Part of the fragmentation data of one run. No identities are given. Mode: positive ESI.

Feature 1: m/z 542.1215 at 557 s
264.268: 100
265.271: 93
542.122: 56
282.279: 15
283.284: 13
266.270: 12
253.272: 10
252.264: 7
539.466: 6
95.089: 5
540.462: 4
301.059: 4

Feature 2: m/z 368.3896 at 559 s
368.389: 100
109.101: 8
102.090: 7
284.273: 6
191.179: 5

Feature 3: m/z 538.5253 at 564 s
282.279: 100
264.267: 48
283.282: 29
299.064: 14
299.306: 12
281.294: 11
265.277: 9
300.063: 8
167.058: 7
285.011: 6
300.306: 5
344.975: 5
252.267: 4
309.098: 4

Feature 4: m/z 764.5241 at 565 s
355.071: 100
223.064: 91
299.063: 91
356.072: 89
623.502: 71
184.073: 64
300.060: 64
357.068: 47
301.061: 44
224.065: 43
624.503: 38
359.034: 34
371.100: 31
225.046: 28
373.091: 28
361.025: 26
431.087: 23
372.102: 23
430.092: 21
358.063: 20
360.027: 19
285.010: 18
375.087: 17
297.082: 15
374.082: 15
167.053: 14
286.011: 12
287.009: 12

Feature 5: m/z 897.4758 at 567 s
563.229: 100
619.290: 58
564.231: 37
620.293: 30
675.347: 29
163.112: 27
415.176: 18
676.356: 18
149.059: 13
205.124: 12
565.238: 9
267.118: 8
219.174: 7
164.120: 6
767.358: 6
471.241: 6
711.276: 6
513.250: 5
231.098: 4
621.290: 4
677.374: 4
731.423: 4

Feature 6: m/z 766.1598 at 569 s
766.155: 100
357.067: 23
299.063: 18
223.063: 17
300.062: 16
356.070: 15
301.061: 14
355.070: 13
225.058: 12
358.068: 9
623.502: 8
224.064: 8
302.060: 7
373.098: 7
285.013: 6
361.025: 5
374.096: 5
227.042: 5
359.025: 5
431.090: 4
359.060: 4
624.508: 3
372.103: 3
375.081: 3
286.009: 3
371.101: 3
303.020: 3
360.027: 3

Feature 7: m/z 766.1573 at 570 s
766.161: 100
623.501: 27
223.064: 26
357.065: 22
301.059: 22
355.071: 20
624.510: 17
358.073: 15
356.069: 15
299.067: 13
225.048: 12
625.511: 9
372.098: 9
300.066: 9
285.012: 8
371.098: 7
304.014: 7
359.070: 7
302.052: 6
373.083: 6
360.029: 6
303.065: 5
184.072: 5
374.081: 4
227.037: 4
239.238: 4
313.285: 4
361.024: 4

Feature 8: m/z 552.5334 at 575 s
264.271: 100
550.628: 47
282.278: 15
265.272: 13
278.286: 11
296.258: 9
283.283: 7
252.264: 7
250.246: 6
355.070: 5

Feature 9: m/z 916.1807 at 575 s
916.172: 100
301.059: 13
300.058: 11
357.068: 9
489.055: 9
417.030: 9
477.002: 9
167.057: 8
239.095: 7
355.067: 7
480.965: 6
507.076: 5
356.062: 5
169.056: 5
566.060: 5
303.023: 5
240.096: 5
420.997: 5
288.007: 5
477.998: 4
565.068: 4
361.030: 4
431.085: 4
479.958: 4
359.032: 4
344.975: 4
372.109: 4
419.001: 4

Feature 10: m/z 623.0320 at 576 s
623.032: 100
540.008: 100
477.990: 40
558.018: 34
393.971: 27
475.993: 24
455.986: 21
415.974: 15
413.977: 15
331.952: 13
541.010: 12
351.961: 10
289.944: 7
457.985: 6
333.949: 5
329.958: 5
559.020: 5
395.966: 5
287.948: 5
353.956: 5
290.927: 4
373.964: 4
478.985: 4

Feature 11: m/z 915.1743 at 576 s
915.174: 100
167.055: 23
299.067: 19
360.031: 19
355.070: 17
356.069: 15
359.026: 13
300.068: 12
240.096: 12
418.992: 12
357.063: 11
372.099: 10
477.000: 9
361.018: 9
491.045: 9
285.012: 9
419.995: 8
301.058: 8
416.043: 8
225.040: 7
420.992: 7
489.052: 7
415.046: 7
433.039: 7
358.088: 7
344.980: 7
223.064: 6
476.003: 6

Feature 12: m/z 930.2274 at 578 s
930.225: 100
355.070: 53
357.068: 51
356.071: 41
359.028: 27
299.063: 25
373.098: 23
431.087: 22
361.026: 21
371.102: 21
358.069: 19
301.059: 18
360.029: 17
372.102: 16
430.089: 15
223.064: 15
300.063: 15
429.089: 14
285.011: 11
447.118: 10
432.088: 10
374.096: 10
167.055: 9
362.027: 8
225.048: 6
286.010: 6
224.065: 6
287.007: 6

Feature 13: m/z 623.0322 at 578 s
623.032: 100
540.007: 87
477.989: 40
558.016: 29
475.993: 20
393.969: 18
455.988: 17
541.007: 13
413.978: 11
415.974: 11
331.955: 10
351.961: 8
289.943: 5
457.984: 5
478.989: 5
559.018: 4
269.936: 4
395.967: 4
353.957: 4
274.934: 4
287.948: 4
373.962: 4
291.937: 4

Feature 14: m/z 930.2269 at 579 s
930.224: 100
355.070: 79
357.068: 71
356.071: 50
359.028: 40
299.062: 39
361.026: 34
431.087: 28
373.097: 27
360.030: 26
371.100: 26
301.059: 25
358.066: 23
300.063: 22
223.064: 22
372.101: 20
285.010: 19
430.090: 18
429.089: 17
225.045: 13
375.083: 11
167.055: 11
374.088: 11
432.087: 11
286.011: 10
362.025: 10
224.065: 10
287.007: 9

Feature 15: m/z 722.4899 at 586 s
551.328: 100
495.265: 87
607.390: 81
663.453: 42
608.394: 36
552.331: 33
685.434: 27
496.269: 26
664.456: 20
439.203: 15
553.333: 7
609.398: 7
497.271: 5
665.460: 4

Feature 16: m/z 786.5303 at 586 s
124.088: 100
551.328: 53
495.266: 46
607.393: 44
663.455: 36
608.394: 19
552.333: 17
125.086: 15
496.265: 13
664.458: 12
439.202: 11
184.075: 7
609.391: 5
665.457: 4

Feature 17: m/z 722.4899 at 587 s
495.265: 100
551.328: 100
607.391: 71
663.453: 34
552.332: 32
496.269: 29
608.394: 27
685.436: 24
439.203: 19
664.457: 16
553.335: 7
609.397: 5
497.273: 5
440.208: 4

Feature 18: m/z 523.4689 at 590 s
523.470: 100
521.336: 4
486.259: 4
399.168: 4
266.995: 4
341.264: 4

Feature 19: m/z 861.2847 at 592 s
299.062: 100
355.070: 85
359.028: 74
167.055: 38
429.089: 32
415.035: 27
239.096: 27
356.070: 25
225.043: 24
300.063: 22
430.089: 22
360.028: 21
371.102: 19
361.025: 18
285.008: 17
503.111: 16
281.052: 14
431.092: 14
357.067: 13
301.061: 13
149.046: 12
445.120: 12
223.065: 11
416.036: 10
373.091: 10
344.981: 10
303.021: 9
372.101: 8

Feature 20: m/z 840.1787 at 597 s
840.178: 100
357.068: 75
299.063: 63
355.069: 53
356.071: 44
223.064: 44
301.060: 44
300.064: 36
358.069: 35
361.026: 26
225.054: 24
373.097: 23
371.101: 20
285.010: 20
224.064: 20
359.030: 20
372.103: 17
360.027: 17
359.066: 17
302.060: 16
375.083: 16
287.008: 14
431.088: 13
226.044: 12
297.084: 11
227.042: 11
430.085: 9
374.091: 9

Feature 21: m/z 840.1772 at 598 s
840.176: 100
357.069: 72
355.071: 63
223.063: 51
299.061: 50
356.071: 48
301.060: 40
373.096: 31
300.065: 29
358.067: 28
224.065: 27
225.061: 25
372.103: 22
431.088: 21
374.095: 18
371.096: 17
360.026: 17
430.087: 14
375.082: 14
287.006: 13
303.018: 11
361.022: 11
429.091: 11
297.080: 11
298.087: 11
376.092: 9
359.027: 9
285.008: 9

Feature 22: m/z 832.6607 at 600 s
832.661: 100
355.072: 46
299.061: 25
223.065: 16
373.081: 14
359.028: 13
371.102: 12
356.069: 10
301.059: 9
357.068: 7
167.061: 6
184.069: 6
297.082: 6
225.044: 6
207.039: 5
266.118: 5
281.055: 5
430.079: 5
285.014: 5
300.057: 5
429.081: 5
304.012: 5
133.985: 4
445.135: 4
257.031: 4

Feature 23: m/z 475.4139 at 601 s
107.050: 100
149.060: 45
163.113: 30
108.055: 9
307.115: 6

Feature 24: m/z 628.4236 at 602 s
572.373: 100
574.374: 52
530.322: 40
573.373: 34
311.078: 32
587.389: 30
588.406: 24
529.315: 23
585.379: 22
543.346: 19
223.064: 18
267.091: 18
575.372: 17
607.420: 16
249.075: 15
589.402: 14
293.070: 13
297.061: 12
325.094: 12
532.315: 12
299.064: 12
417.193: 12
571.360: 11
291.098: 10
247.071: 10
515.298: 10
285.009: 10
590.393: 10

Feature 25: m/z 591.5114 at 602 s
107.050: 100
149.060: 99
163.111: 27
150.063: 15
310.311: 14
167.069: 13
205.124: 9
164.116: 7
309.329: 5
219.174: 5

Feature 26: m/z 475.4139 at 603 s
107.050: 100
163.112: 43
149.061: 43
164.117: 10
205.120: 9
121.064: 8
108.053: 7
150.069: 7
251.052: 6
109.057: 6
189.097: 5
473.342: 5
363.180: 5

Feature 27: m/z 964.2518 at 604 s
299.062: 100
239.095: 72
359.029: 64
355.070: 54
167.056: 42
225.043: 37
300.063: 26
429.089: 24
360.029: 22
415.038: 21
356.070: 16
301.059: 15
285.011: 14
240.096: 14
361.027: 14
430.090: 12
503.107: 11
357.069: 11
281.052: 11
416.038: 9
241.092: 8
344.977: 8
431.088: 8
221.084: 7
226.044: 7
341.019: 7
373.081: 7
168.056: 7

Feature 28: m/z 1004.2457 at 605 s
355.070: 100
1004.244: 96
357.068: 73
356.071: 69
371.101: 47
299.062: 45
359.029: 45
373.097: 42
372.102: 35
429.091: 34
431.088: 33
361.027: 31
358.069: 29
360.029: 27
300.063: 26
430.090: 25
223.064: 23
301.059: 23
447.118: 16
285.010: 16
374.093: 15
432.087: 15
297.083: 13
445.120: 12
446.120: 12
225.048: 11
167.055: 11
362.026: 10

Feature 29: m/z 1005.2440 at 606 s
1003.243: 100
1005.243: 95
357.067: 73
355.069: 67
299.063: 44
356.070: 42
358.069: 34
371.100: 32
373.098: 31
359.029: 31
361.028: 30
431.086: 30
360.029: 26
301.061: 26
300.061: 25
372.103: 25
374.095: 24
429.087: 21
430.090: 19
285.010: 18
223.064: 17
432.084: 15
359.065: 14
447.117: 13
225.059: 13
167.056: 12
375.083: 12
433.084: 11

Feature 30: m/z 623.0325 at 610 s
540.006: 100
623.031: 91
558.016: 32
477.991: 31
393.970: 22
475.995: 18
455.988: 14
415.971: 14
413.973: 9
541.010: 9
351.959: 7
289.946: 7
331.954: 7
457.986: 6
287.949: 5
329.959: 5

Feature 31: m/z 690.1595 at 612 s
361.027: 100
360.027: 75
362.028: 68
239.092: 61
357.069: 58
431.088: 55
241.092: 50
690.160: 50
432.085: 48
225.045: 48
167.055: 47
359.030: 41
240.098: 41
356.068: 40
363.025: 36
226.044: 35
355.068: 31
299.062: 30
227.041: 30
301.061: 29
300.061: 24
433.089: 22
168.057: 21
430.088: 21
302.063: 20
358.068: 19
169.053: 18
429.088: 18

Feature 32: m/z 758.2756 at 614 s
237.079: 100
238.080: 19
239.078: 11
359.026: 8
184.074: 8
355.067: 7
223.064: 5
299.063: 4

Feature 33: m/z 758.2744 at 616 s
237.079: 100
184.073: 31
238.081: 23
355.074: 20
239.077: 15
359.027: 9
181.072: 8
311.100: 7
300.059: 5
223.065: 5
167.054: 5

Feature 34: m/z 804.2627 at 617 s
237.080: 100
238.080: 21
239.076: 13
311.101: 5

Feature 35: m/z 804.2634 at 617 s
237.080: 100
238.080: 23
239.077: 11
311.099: 8

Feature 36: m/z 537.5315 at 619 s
282.280: 100
283.282: 25
299.304: 21
284.284: 6
311.295: 6
281.297: 5

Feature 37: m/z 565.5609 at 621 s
282.277: 100
310.311: 58
308.291: 22
311.312: 15
563.382: 14
299.301: 13
327.353: 11
283.287: 11
325.315: 9
280.256: 9
312.305: 7
563.341: 6
149.031: 6
123.039: 6
281.297: 6
398.096: 6
489.212: 6

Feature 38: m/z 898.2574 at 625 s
357.068: 100
355.070: 92
356.071: 74
299.060: 70
898.255: 62
359.032: 51
358.068: 50
300.063: 48
301.060: 46
361.025: 37
360.030: 36
373.096: 34
285.007: 33
167.056: 23
239.096: 21
430.093: 19
374.086: 19
429.085: 19
240.098: 19
225.046: 19
287.014: 18
431.087: 18
223.065: 16
362.026: 16
169.053: 15
302.067: 15
375.096: 15
371.107: 13

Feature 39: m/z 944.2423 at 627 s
237.080: 100
355.071: 98
357.068: 83
356.071: 70
944.246: 62
359.031: 52
299.063: 51
361.027: 36
431.085: 36
358.068: 35
372.101: 33
300.064: 32
371.104: 30
238.079: 30
360.030: 29
373.103: 28
239.083: 28
429.088: 25
430.091: 23
301.062: 23
362.027: 22
285.010: 20
224.065: 18
223.065: 17
225.044: 17
167.055: 17
374.094: 16
432.081: 15

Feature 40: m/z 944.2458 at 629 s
237.078: 100
355.072: 96
357.069: 77
356.070: 66
317.153: 53
373.217: 47
361.028: 47
944.241: 47
359.027: 46
431.086: 43
238.081: 41
299.062: 38
239.075: 35
301.062: 34
300.060: 30
360.027: 30
430.088: 30
223.064: 28
373.091: 25
429.279: 24
371.109: 22
303.021: 22
167.054: 21
225.043: 20
372.105: 20
287.009: 20
285.016: 19
429.094: 19

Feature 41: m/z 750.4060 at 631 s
709.380: 100
710.379: 51
711.381: 48
712.381: 18
693.349: 4

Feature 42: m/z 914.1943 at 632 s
914.195: 100
357.069: 66
355.068: 51
356.068: 48
299.062: 45
359.032: 35
373.095: 34
300.062: 30
361.025: 27
371.101: 25
301.060: 24
358.068: 24
360.026: 23
223.064: 23
431.085: 19
224.065: 18
432.088: 16
374.100: 15
285.010: 14
225.044: 13
375.082: 12
297.084: 11
430.085: 11
362.029: 10
372.100: 10
287.005: 10
429.090: 9
286.016: 9

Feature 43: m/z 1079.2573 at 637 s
1077.257: 100
1079.259: 79
355.068: 71
357.067: 49
356.068: 45
371.100: 32
359.030: 28
299.062: 28
431.087: 22
372.104: 22
373.095: 21
358.067: 19
300.060: 18
430.087: 17
447.124: 17
301.059: 16
429.090: 16
360.031: 14
361.028: 14
432.092: 14
374.091: 13
375.082: 10
223.063: 9
285.009: 9
225.051: 9
362.021: 9
297.082: 8
167.056: 8

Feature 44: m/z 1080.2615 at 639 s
1078.262: 100
1077.262: 86
1080.264: 71
357.068: 23
373.098: 21
355.069: 21
356.070: 20
431.088: 15
371.100: 14
358.070: 14
372.102: 12
299.060: 11
361.025: 11
301.060: 11
375.092: 10
360.027: 10
359.027: 9
430.089: 9
374.097: 7
359.067: 7
362.033: 7
432.085: 6
223.062: 6
285.010: 6
447.117: 6
300.060: 6
239.092: 4
429.082: 4

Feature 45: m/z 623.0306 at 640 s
623.033: 100
540.005: 95
477.986: 45
558.017: 42
475.995: 29
393.972: 23
455.989: 21
415.972: 20
331.953: 16
413.976: 16
541.008: 12
351.962: 10
457.984: 10
353.961: 10
289.943: 9
291.940: 7
391.976: 7
411.985: 6
287.949: 6
476.992: 6
329.959: 5
333.950: 5
349.963: 5
309.951: 5
559.016: 4
311.951: 4
371.971: 4
414.969: 4

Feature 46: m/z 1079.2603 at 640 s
1077.260: 100
1079.259: 93
357.068: 40
355.071: 37
373.098: 32
431.089: 32
356.070: 30
371.102: 27
359.028: 25
358.066: 20
372.102: 19
299.065: 18
301.061: 18
429.088: 16
447.116: 15
430.092: 15
375.083: 14
361.028: 13
360.030: 11
298.082: 9
223.066: 8
300.062: 8
432.089: 8
297.081: 8
374.100: 7
445.121: 7
167.057: 7
448.117: 7

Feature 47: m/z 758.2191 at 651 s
299.060: 100
167.057: 61
359.028: 50
355.071: 41
225.043: 40
300.061: 30
415.038: 29
239.095: 26
503.105: 26
281.052: 22
429.089: 21
356.069: 18
344.973: 14
184.078: 13
416.032: 12
430.091: 11
360.034: 10
301.064: 9
504.116: 9
303.020: 8
285.007: 8
223.067: 8
221.085: 7
326.957: 7
353.169: 7
240.095: 7
341.012: 6
361.023: 6

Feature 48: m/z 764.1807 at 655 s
299.062: 100
301.059: 89
300.061: 77
361.026: 76
239.095: 47
360.029: 44
167.053: 44
359.031: 43
302.056: 39
417.035: 37
764.172: 37
241.093: 36
225.041: 34
240.093: 33
168.057: 32
356.071: 29
357.065: 29
431.086: 26
362.025: 24
226.044: 23
169.051: 23
416.035: 20
283.049: 20
227.039: 20
355.073: 19
149.047: 18
363.025: 16
505.107: 16

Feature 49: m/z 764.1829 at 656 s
299.061: 100
301.058: 97
300.062: 73
167.056: 58
361.025: 48
764.175: 43
239.097: 42
359.030: 41
417.034: 36
225.043: 34
360.027: 33
302.062: 31
362.027: 29
431.089: 26
227.043: 25
241.095: 24
418.034: 23
169.055: 22
240.097: 22
356.069: 21
168.059: 20
281.054: 18
355.070: 18
357.070: 18
226.044: 17
415.037: 16
303.059: 16
363.031: 15

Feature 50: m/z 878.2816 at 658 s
237.078: 100
238.082: 23
239.077: 13
181.068: 6
311.098: 5

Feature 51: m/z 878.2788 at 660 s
237.079: 100
238.082: 30
239.075: 15
311.098: 6
223.064: 5
181.071: 4

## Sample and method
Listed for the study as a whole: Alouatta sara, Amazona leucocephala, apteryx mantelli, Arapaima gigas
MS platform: maXis
Sample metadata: method: positive ESI, C18, maXis qTOF; extract: methanol (100%); order: ciconiiformes; material: gall bladder
Dataset: BileAcid - AnimalExtracts 88 positive
